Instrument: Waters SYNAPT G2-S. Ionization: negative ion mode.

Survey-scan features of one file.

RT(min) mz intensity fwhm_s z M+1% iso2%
2.97 379.031 2.2e3 52 - - -
2.97 218.904 1.3e3 100 - - -
3.04 404.169 3.5e3 51 - - -
3.04 333.189 3.0e3 38 - - -
3.04 454.967 2.1e3 47 - - -
3.04 407.187 1.8e3 38 - - -
3.04 315.179 1.7e3 42 - - -
3.10 264.983 4.6e3 21 - - -
3.10 367.046 2.5e3 30 - - -
3.10 340.047 1.2e3 26 - - -
3.10 136.892 1.1e3 50 - - -
3.18 425.176 3.6e3 30 - - -
3.18 447.182 2.4e3 42 - - -
3.18 134.894 2.3e3 62 - - -
3.18 413.176 2.2e3 47 - - -
3.18 511.046 1.6e3 50 - - -
3.32 227.128 1.9e3 58 - - -
3.32 467.114 1.7e3 67 - - -
3.38 361.220 2.7e3 26 - - -
3.38 509.033 2.7e3 62 - - -
3.38 203.083 1.3e3 29 - - -
3.38 459.217 1.2e3 59 - - -
3.47 163.039 3.1e3 25 - - -
3.47 517.091 3.1e3 26 - - -
3.47 257.047 3.0e3 26 - - -
3.47 827.156 2.7e3 17 - - -
3.47 354.986 2.5e3 21 - - -
3.47 311.147 2.4e3 21 - - -
3.53 705.088 4.4e3 21 - - -
3.53 297.169 3.4e3 21 - - -
3.53 456.983 3.0e3 24 - - -
3.53 359.017 2.4e3 21 - - -
3.53 317.195 2.2e3 50 - - -
3.53 695.165 2.0e3 38 - - -
3.53 629.104 1.7e3 33 - - -
3.53 395.131 1.6e3 38 - - -
3.53 547.103 1.5e3 21 - - -
3.53 336.856 1.2e3 117 - - -
3.53 563.136 8.9e2 41 - - -
3.59 322.129 4.3e3 29 - - -
